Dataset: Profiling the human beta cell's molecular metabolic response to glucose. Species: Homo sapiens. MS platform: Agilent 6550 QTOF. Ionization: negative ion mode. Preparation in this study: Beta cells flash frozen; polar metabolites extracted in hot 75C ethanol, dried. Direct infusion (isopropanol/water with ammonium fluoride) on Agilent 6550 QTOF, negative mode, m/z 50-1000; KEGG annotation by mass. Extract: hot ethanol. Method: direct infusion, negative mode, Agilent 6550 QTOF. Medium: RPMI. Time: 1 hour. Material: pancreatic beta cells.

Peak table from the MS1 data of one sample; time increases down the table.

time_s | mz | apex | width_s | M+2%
24 | 86.007 | 3.6e3 | 14 | -
24 | 125.060 | 2.9e3 | 11 | -
24 | 123.999 | 2.2e3 | 4 | -
25 | 185.154 | 5.8e3 | 16 | -
25 | 223.000 | 5.1e3 | 12 | -
25 | 420.986 | 2.5e3 | 10 | -
25 | 336.326 | 2.4e3 | 12 | -
25 | 311.222 | 2.2e3 | 11 | -
26 | 195.080 | 4.8e3 | 14 | -
26 | 176.949 | 4.1e3 | 12 | -
26 | 174.828 | 4.1e3 | 12 | -
26 | 357.140 | 3.8e3 | 13 | -
26 | 341.021 | 3.5e3 | 14 | -
26 | 267.232 | 2.8e3 | 12 | -
26 | 84.990 | 2.4e3 | 10 | -
26 | 108.021 | 2.3e3 | 10 | -
26 | 156.926 | 6.9e3 | 17 | -
26 | 143.071 | 5.6e3 | 14 | -
26 | 200.004 | 5.5e3 | 15 | -
26 | 257.969 | 5.4e3 | 14 | -
26 | 168.836 | 5.2e3 | 13 | -
26 | 188.983 | 4.2e3 | 14 | -
26 | 257.987 | 3.9e3 | 13 | -
26 | 199.133 | 3.8e3 | 12 | -
26 | 98.024 | 3.7e3 | 11 | -
26 | 250.146 | 3.6e3 | 12 | -
26 | 198.913 | 3.6e3 | 12 | -
26 | 294.981 | 3.3e3 | 13 | -
26 | 237.968 | 2.8e3 | 4 | -
26 | 125.097 | 2.0e3 | 6 | -
27 | 178.067 | 7.7e3 | 15 | -
27 | 207.921 | 4.7e3 | 14 | -
27 | 185.118 | 4.3e3 | 14 | -
27 | 153.091 | 2.1e3 | 9 | -
27 | 140.947 | 2.0e3 | 9 | -
27 | 161.045 | 1.9e3 | 6 | -
28 | 172.997 | 5.0e3 | 12 | -
28 | 179.071 | 3.1e3 | 12 | -
28 | 182.988 | 2.1e3 | 9 | -
28 | 253.144 | 1.7e3 | 9 | -
28 | 194.988 | 8.1e3 | 16 | -
28 | 259.983 | 7.6e3 | 15 | -
28 | 198.897 | 2.7e3 | 8 | -
28 | 321.228 | 2.6e3 | 6 | -
28 | 144.111 | 2.5e3 | 9 | -
28 | 195.138 | 2.4e3 | 9 | -
28 | 181.087 | 1.9e3 | 9 | -
28 | 264.160 | 1.8e3 | 9 | -
29 | 141.020 | 6.0e3 | 15 | -
29 | 159.102 | 4.4e3 | 8 | -
29 | 172.142 | 1.9e3 | 5 | -
29 | 149.060 | 1.5e3 | 6 | -
30 | 146.969 | 6.5e3 | 9 | -
30 | 349.274 | 5.6e3 | 15 | -
30 | 677.975 | 4.3e3 | 14 | -
30 | 193.004 | 3.8e3 | 11 | -
30 | 806.987 | 2.6e3 | 12 | -
30 | 201.149 | 2.6e3 | 11 | -
30 | 151.076 | 2.5e3 | 12 | -
30 | 141.092 | 2.5e3 | 10 | -
30 | 399.187 | 1.7e3 | 6 | -
30 | 145.973 | 1.7e3 | 4 | -
31 | 94.995 | 3.1e3 | 12 | -
31 | 172.002 | 3.0e3 | 11 | -
31 | 242.055 | 2.3e3 | 8 | -
31 | 241.180 | 2.2e3 | 10 | -
31 | 121.927 | 2.2e3 | 8 | -
31 | 154.930 | 2.0e3 | 8 | -
31 | 298.246 | 2.0e3 | 10 | -
31 | 308.260 | 1.9e3 | 9 | -
31 | 166.976 | 4.6e3 | 10 | -
31 | 115.040 | 4.5e3 | 14 | -
31 | 95.014 | 3.6e3 | 12 | -
31 | 208.984 | 2.3e3 | 6 | -
31 | 155.108 | 2.2e3 | 9 | -
31 | 138.891 | 2.2e3 | 6 | -
31 | 339.199 | 2.0e3 | 6 | -
31 | 111.946 | 1.8e3 | 7 | -
31 | 220.933 | 1.7e3 | 5 | -
31 | 215.092 | 1.6e3 | 4 | -
32 | 176.931 | 3.1e3 | 12 | -
32 | 358.933 | 3.1e3 | 11 | -
32 | 178.944 | 2.9e3 | 11 | -
32 | 156.942 | 2.7e3 | 11 | -
32 | 221.081 | 2.6e3 | 12 | -
32 | 193.085 | 2.0e3 | 6 | -
32 | 213.112 | 1.8e3 | 8 | -
32 | 243.160 | 1.7e3 | 9 | -
32 | 738.945 | 1.6e3 | 6 | -
32 | 165.056 | 1.5e3 | 7 | -
33 | 142.940 | 5.2e3 | 14 | -
33 | 200.173 | 2.9e3 | 12 | -
33 | 278.982 | 2.2e3 | 6 | -
33 | 169.984 | 2.2e3 | 6 | -
33 | 227.164 | 2.1e3 | 10 | -
33 | 201.892 | 2.0e3 | 6 | -
33 | 225.185 | 1.8e3 | 4 | -
34 | 233.154 | 3.4e3 | 13 | -
34 | 174.953 | 2.3e3 | 10 | -
34 | 417.042 | 2.1e3 | 4 | -
44 | 498.049 | 8.0e3 | 4 | -
46 | 361.061 | 5.2e3 | 6 | -
47 | 667.453 | 7.7e3 | 6 | -
47 | 373.065 | 4.6e3 | 5 | -
49 | 168.989 | 4.1e3 | 4 | -
52 | 130.929 | 2.9e3 | 6 | -
